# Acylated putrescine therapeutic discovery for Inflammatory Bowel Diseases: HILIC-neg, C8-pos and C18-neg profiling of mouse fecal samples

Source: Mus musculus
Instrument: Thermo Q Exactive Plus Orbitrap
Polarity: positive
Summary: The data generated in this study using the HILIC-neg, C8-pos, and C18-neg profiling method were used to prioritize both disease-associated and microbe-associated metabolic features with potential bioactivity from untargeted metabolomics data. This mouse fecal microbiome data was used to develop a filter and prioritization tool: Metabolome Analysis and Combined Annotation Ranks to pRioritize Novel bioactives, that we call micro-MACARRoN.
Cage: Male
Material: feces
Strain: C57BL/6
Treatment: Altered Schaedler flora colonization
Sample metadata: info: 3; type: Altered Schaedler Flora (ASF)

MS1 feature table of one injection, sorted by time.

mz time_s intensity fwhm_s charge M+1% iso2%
304.166 38 3.0e5 8 - - -
283.140 38 2.4e5 6 - - -
258.109 38 2.3e5 6 - - -
274.122 39 5.9e5 9 - - -
294.101 39 3.3e5 7 - - -
285.102 39 3.3e5 5 - - -
371.166 39 2.2e5 6 - - -
334.093 39 2.9e5 8 - - -
252.085 39 2.4e5 4 - - -
312.112 41 1.2e6 7 - - -
336.192 41 4.5e5 8 - - -
230.103 41 4.9e5 6 - - -
337.176 41 3.5e5 8 - - -
233.079 41 3.1e5 2 - - -
264.217 41 2.8e5 4 - - -
322.213 41 1.3e6 4 1 19 -
324.192 41 1.0e6 4 - - -
448.206 41 9.1e5 5 - - -
320.197 41 5.9e5 4 - - -
280.166 41 5.3e5 9 - - -
357.180 41 5.0e5 4 - - -
243.134 41 4.5e5 10 - - -
270.134 41 4.4e5 3 - - -
447.237 41 4.4e5 5 - - -
235.144 41 4.2e5 3 - - -
348.156 41 4.2e5 4 - - -
322.177 41 3.7e5 6 - - -
245.150 41 3.4e5 5 - - -
253.117 41 3.4e5 5 - - -
231.134 41 3.4e5 4 - - -
265.191 41 3.4e5 5 - - -
357.214 41 3.3e5 3 - - -
316.151 41 3.1e5 4 - - -
366.203 41 3.0e5 4 - - -
318.182 41 2.9e5 4 - - -
346.177 41 2.8e5 4 - - -
238.108 41 2.7e5 9 - - -
254.139 41 2.6e5 8 - - -
257.150 41 2.5e5 9 - - -
606.371 41 2.5e5 2 - - -
